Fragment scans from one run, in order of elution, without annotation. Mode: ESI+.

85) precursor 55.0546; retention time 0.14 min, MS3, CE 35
51.9495 ... 100 | 51.4705 ... 89

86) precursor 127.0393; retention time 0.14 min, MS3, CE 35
127.0391 ... 100 | 53.0388 ... 9 | 109.0287 ... 7 | 55.0181 ... 4 | 81.0337 ... 2 | 122.4719 ... 2

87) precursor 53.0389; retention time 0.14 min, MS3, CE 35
51.0232 ... 100 | 53.0389 ... 54

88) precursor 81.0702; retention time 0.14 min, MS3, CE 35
53.0388 ... 100 | 79.0550 ... 58 | 81.0701 ... 48 | 61.2150 ... 13

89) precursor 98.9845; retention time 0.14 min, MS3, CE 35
98.9845 ... 100 | 90.8819 ... 41 | 82.0540 ... 39 | 93.1531 ... 35 | 82.0435 ... 35 | 86.2571 ... 35 | 67.8009 ... 34 | 66.9451 ... 34 | 64.4809 ... 33 | 81.4514 ... 33 | 81.8059 ... 33 | 65.1170 ... 32 | 75.2297 ... 32 | 62.0784 ... 32 | 55.9025 ... 32 | 52.0163 ... 31 | 51.7233 ... 31

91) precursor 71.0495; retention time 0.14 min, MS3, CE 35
64.3262 ... 100

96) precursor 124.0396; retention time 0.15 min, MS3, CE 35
124.0394 ... 100 | 80.0498 ... 49 | 78.0344 ... 35 | 96.0448 ... 13 | 67.1598 ... 5

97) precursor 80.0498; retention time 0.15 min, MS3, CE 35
80.0497 ... 100 | 53.0389 ... 18

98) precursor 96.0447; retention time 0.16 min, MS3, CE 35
96.0446 ... 100 | 78.0343 ... 16 | 68.0495 ... 11 | 53.9705 ... 4

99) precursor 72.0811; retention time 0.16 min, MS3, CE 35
72.0810 ... 100 | 57.0575 ... 22 | 70.0655 ... 22 | 55.0548 ... 15 | 56.0499 ... 15 | 70.1226 ... 4

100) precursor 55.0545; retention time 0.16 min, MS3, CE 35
55.0540 ... 100 | 51.1571 ... 81

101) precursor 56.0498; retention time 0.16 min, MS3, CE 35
56.0499 ... 100

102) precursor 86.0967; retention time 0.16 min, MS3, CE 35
86.0966 ... 100 | 53.9316 ... 33

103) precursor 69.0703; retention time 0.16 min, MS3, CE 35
52.6778 ... 100 | 63.7425 ... 98 | 58.1586 ... 98 | 64.8886 ... 95 | 60.6096 ... 94 | 57.8580 ... 93 | 54.8998 ... 93 | 55.6408 ... 90 | 53.4202 ... 87 | 55.4496 ... 87 | 63.1225 ... 87 | 50.9892 ... 86 | 63.6307 ... 85 | 63.7499 ... 83 | 61.7873 ... 82 | 65.6253 ... 78

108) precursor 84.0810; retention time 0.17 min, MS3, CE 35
84.0810 ... 100 | 56.0497 ... 32 | 82.0655 ... 9 | 55.0545 ... 5 | 67.0541 ... 4 | 57.0612 ... 2

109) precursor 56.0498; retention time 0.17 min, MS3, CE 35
50.1730 ... 100 | 52.4424 ... 92 | 50.0282 ... 76 | 53.4828 ... 72

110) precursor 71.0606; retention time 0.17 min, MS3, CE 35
71.0608 ... 100

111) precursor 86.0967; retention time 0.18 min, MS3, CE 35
86.0969 ... 100 | 69.0707 ... 14 | 51.1797 ... 13

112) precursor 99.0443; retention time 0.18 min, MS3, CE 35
62.0609 ... 100 | 83.5700 ... 86 | 68.4428 ... 86 | 74.5153 ... 85 | 68.1561 ... 85 | 97.2316 ... 84 | 95.1191 ... 82 | 51.5332 ... 81 | 54.8737 ... 81 | 68.2545 ... 80 | 81.3284 ... 79 | 65.3397 ... 77 | 63.2850 ... 77 | 51.4898 ... 75 | 66.6510 ... 75 | 56.8349 ... 73 | 60.4503 ... 71 | 63.1705 ... 71

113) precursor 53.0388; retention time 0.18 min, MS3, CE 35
51.3203 ... 100 | 50.7549 ... 93

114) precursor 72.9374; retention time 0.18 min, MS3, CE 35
72.9373 ... 100 | 55.9349 ... 35

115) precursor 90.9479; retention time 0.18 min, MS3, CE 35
72.9377 ... 100 | 77.1560 ... 46 | 55.0912 ... 35

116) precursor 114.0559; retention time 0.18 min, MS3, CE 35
74.8459 ... 100 | 59.9801 ... 90 | 57.3893 ... 90

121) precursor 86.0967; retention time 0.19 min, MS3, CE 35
86.0961 ... 100 | 66.9076 ... 12 | 68.0346 ... 11

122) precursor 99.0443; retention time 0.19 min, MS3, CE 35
53.0390 ... 100 | 51.1720 ... 86

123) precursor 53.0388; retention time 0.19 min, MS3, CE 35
50.5877 ... 100

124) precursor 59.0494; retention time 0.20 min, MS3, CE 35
52.8531 ... 100 | 54.5365 ... 91 | 53.7593 ... 81 | 57.1168 ... 81 | 54.1823 ... 66

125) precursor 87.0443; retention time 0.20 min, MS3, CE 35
55.1796 ... 100 | 60.6544 ... 93 | 51.8389 ... 92 | 52.7984 ... 88 | 84.0928 ... 87 | 54.5026 ... 86 | 53.8301 ... 84 | 72.0304 ... 84 | 61.0000 ... 83 | 66.8079 ... 83 | 63.8684 ... 82 | 80.0869 ... 79 | 50.6318 ... 79 | 75.9645 ... 79 | 51.8244 ... 78 | 75.2660 ... 75 | 69.0102 ... 75 | 52.3894 ... 75

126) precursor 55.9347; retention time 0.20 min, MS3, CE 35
55.9346 ... 100 | 53.1772 ... 49 | 50.1506 ... 47

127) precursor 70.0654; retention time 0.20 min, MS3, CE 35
70.0655 ... 100

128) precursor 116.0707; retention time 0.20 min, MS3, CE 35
91.0625 ... 100

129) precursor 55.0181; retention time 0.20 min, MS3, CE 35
51.6930 ... 100 | 53.3196 ... 98 | 52.9513 ... 91 | 52.4312 ... 86

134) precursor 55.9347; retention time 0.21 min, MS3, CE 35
55.9346 ... 100 | 51.0273 ... 9 | 53.5348 ... 7 | 53.8932 ... 7

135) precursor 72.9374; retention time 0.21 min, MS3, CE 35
72.9374 ... 100 | 55.9348 ... 46

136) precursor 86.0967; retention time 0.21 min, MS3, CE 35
86.0969 ... 100 | 55.8564 ... 19 | 56.7960 ... 19 | 80.3075 ... 18 | 60.1889 ... 18 | 73.0726 ... 18 | 52.4043 ... 17 | 74.3357 ... 17 | 50.0939 ... 17 | 52.3873 ... 16 | 68.4632 ... 16 | 77.8827 ... 16 | 51.2981 ... 16 | 52.1922 ... 16 | 52.8575 ... 16 | 74.3957 ... 16 | 54.4850 ... 16 | 67.7313 ... 16

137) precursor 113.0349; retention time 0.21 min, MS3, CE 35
70.0293 ... 100 | 110.1412 ... 80 | 88.4288 ... 77 | 60.4699 ... 74 | 59.5747 ... 72

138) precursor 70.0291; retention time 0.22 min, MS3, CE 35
70.0293 ... 100 | 55.7975 ... 46

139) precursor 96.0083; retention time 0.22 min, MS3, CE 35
96.0076 ... 100 | 68.6543 ... 71 | 83.4740 ... 65

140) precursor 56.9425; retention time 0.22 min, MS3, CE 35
55.9346 ... 100 | 56.9424 ... 90

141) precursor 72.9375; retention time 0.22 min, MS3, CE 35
72.9376 ... 100 | 55.9346 ... 66

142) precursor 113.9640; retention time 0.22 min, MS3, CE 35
72.9375 ... 100 | 54.7397 ... 27

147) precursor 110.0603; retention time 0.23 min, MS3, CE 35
110.0605 ... 100 | 107.6736 ... 31

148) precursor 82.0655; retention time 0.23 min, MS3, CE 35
50.5369 ... 100 | 74.4681 ... 100 | 70.8085 ... 99 | 68.0905 ... 96 | 56.5763 ... 94 | 51.0888 ... 93 | 51.6698 ... 93 | 74.2221 ... 93 | 72.3142 ... 90 | 60.0520 ... 90 | 71.6304 ... 86 | 58.1912 ... 84 | 62.4087 ... 82 | 74.1854 ... 82 | 67.5928 ... 81 | 66.0557 ... 80 | 70.0528 ... 78 | 58.1730 ... 78

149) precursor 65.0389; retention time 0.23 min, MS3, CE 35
50.6086 ... 100 | 60.2401 ... 99 | 58.8433 ... 96 | 59.2991 ... 95 | 60.2496 ... 91 | 57.8439 ... 91 | 53.0391 ... 89 | 52.2725 ... 88 | 61.7938 ... 81 | 59.3204 ... 76

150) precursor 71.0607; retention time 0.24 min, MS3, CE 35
71.0607 ... 100 | 56.0370 ... 38 | 55.0292 ... 33 | 63.9431 ... 21

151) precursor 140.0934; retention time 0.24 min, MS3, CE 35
140.0941 ... 100 | 71.0606 ... 96 | 70.0403 ... 42

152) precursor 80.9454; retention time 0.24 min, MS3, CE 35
80.9450 ... 100 | 63.9427 ... 68 | 54.0345 ... 21

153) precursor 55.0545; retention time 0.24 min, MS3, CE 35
50.0298 ... 100

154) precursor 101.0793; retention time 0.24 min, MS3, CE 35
101.0791 ... 100 | 52.9785 ... 92 | 90.5516 ... 84

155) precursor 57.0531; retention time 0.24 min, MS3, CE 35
51.9698 ... 100 | 54.8098 ... 96 | 53.8619 ... 92 | 50.5883 ... 81

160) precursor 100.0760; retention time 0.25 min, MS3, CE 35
100.0759 ... 100 | 56.0497 ... 50 | 82.0655 ... 11 | 55.0546 ... 8 | 91.7973 ... 7 | 88.8144 ... 7

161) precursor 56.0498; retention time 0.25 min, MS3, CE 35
56.0497 ... 100 | 53.4272 ... 17 | 51.1705 ... 14 | 53.1841 ... 14 | 53.2953 ... 14

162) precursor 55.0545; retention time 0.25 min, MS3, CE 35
53.3226 ... 100 | 51.7045 ... 99 | 50.3014 ... 90 | 53.0961 ... 88

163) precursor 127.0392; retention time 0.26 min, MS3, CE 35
127.0391 ... 100 | 53.0391 ... 10 | 109.0289 ... 8 | 55.0185 ... 3 | 74.0331 ... 2

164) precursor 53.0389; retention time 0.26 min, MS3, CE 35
51.0231 ... 100 | 53.0391 ... 79

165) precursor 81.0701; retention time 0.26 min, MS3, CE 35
53.0388 ... 100 | 79.0547 ... 58 | 81.0706 ... 52 | 62.6165 ... 15 | 67.6010 ... 14 | 77.0396 ... 13

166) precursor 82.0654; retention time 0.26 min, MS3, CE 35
82.0653 ... 100 | 55.0546 ... 54 | 50.3468 ... 53 | 52.3052 ... 48

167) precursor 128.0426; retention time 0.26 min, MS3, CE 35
128.0425 ... 100 | 52.1654 ... 30 | 67.5120 ... 28 | 64.4271 ... 27

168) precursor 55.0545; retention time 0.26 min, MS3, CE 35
53.0153 ... 100 | 50.3366 ... 84 | 50.4281 ... 70

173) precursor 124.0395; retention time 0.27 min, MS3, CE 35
124.0393 ... 100 | 80.0497 ... 46 | 78.0341 ... 31 | 96.0450 ... 13 | 73.9373 ... 5 | 71.5862 ... 4

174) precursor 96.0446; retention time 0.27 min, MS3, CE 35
96.0446 ... 100 | 78.0340 ... 16 | 68.0499 ... 13 | 73.6901 ... 4 | 61.0375 ... 4

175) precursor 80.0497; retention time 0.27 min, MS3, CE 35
80.0497 ... 100 | 53.0387 ... 18

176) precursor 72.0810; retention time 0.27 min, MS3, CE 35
72.0810 ... 100 | 57.0575 ... 22 | 70.0653 ... 20 | 56.0499 ... 18 | 55.0546 ... 11 | 59.0418 ... 4

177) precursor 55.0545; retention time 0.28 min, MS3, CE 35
51.4188 ... 100

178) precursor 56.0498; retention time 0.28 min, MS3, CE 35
56.0500 ... 100 | 52.8758 ... 57

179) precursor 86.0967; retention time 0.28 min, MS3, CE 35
50.1631 ... 100 | 63.2737 ... 83 | 52.5869 ... 81 | 55.2052 ... 80 | 53.3739 ... 76 | 63.7129 ... 74 | 60.8350 ... 72 | 61.0402 ... 71 | 68.2411 ... 71 | 60.6513 ... 71 | 57.5803 ... 70 | 56.0167 ... 68 | 78.3457 ... 67 | 75.8253 ... 65 | 56.8707 ... 63 | 84.2806 ... 62 | 50.4998 ... 61

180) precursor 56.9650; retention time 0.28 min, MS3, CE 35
50.2753 ... 100 | 54.1594 ... 98

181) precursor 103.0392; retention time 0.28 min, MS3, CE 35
80.0248 ... 100 | 92.5650 ... 99 | 85.1065 ... 98 | 67.7619 ... 97 | 91.8849 ... 91 | 50.7624 ... 91 | 73.4517 ... 90 | 57.4954 ... 90 | 83.3447 ... 86 | 100.4861 ... 83 | 56.2186 ... 83 | 90.6471 ... 82 | 98.9408 ... 80 | 84.1080 ... 78 | 86.9958 ... 78 | 80.2880 ... 76 | 77.8148 ... 75 | 70.0466 ... 74

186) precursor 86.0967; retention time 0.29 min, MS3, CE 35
86.0968 ... 100 | 69.0699 ... 15 | 66.2357 ... 11 | 62.6791 ... 11 | 58.7613 ... 10 | 82.5709 ... 9

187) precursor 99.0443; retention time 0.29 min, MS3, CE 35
84.5473 ... 100 | 51.2533 ... 95 | 53.4526 ... 85 | 59.8865 ... 85

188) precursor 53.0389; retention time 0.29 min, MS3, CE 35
50.0044 ... 100

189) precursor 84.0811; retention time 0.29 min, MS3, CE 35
84.0810 ... 100 | 56.0497 ... 28 | 82.0656 ... 9 | 55.0546 ... 5

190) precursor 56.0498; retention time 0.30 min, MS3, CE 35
53.3913 ... 100 | 54.2105 ... 87 | 56.0494 ... 85 | 50.6479 ... 72

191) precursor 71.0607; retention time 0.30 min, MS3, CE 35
71.0608 ... 100 | 56.0369 ... 76 | 55.0292 ... 61 | 59.8786 ... 40

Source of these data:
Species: Homo sapiens
Mass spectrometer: Thermo Fusion Tribrid Orbitrap
Study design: Untargeted metabolomics of human feces was used to find candidate activators of the aryl hydrocarbon receptor produced by gut microbiota. Feces came from people at risk for cardiovascular disease in a crossover feeding trial with defined diets.
Extract: 80% methanol with 0.1% formic acid
Material: feces
Run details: treatment: defined diet; chromatography: Reversed phase; BEH C18 column (2.1 × 100 mm, 1.7 µm particle size; )
Dataset: Global profiling for human feces
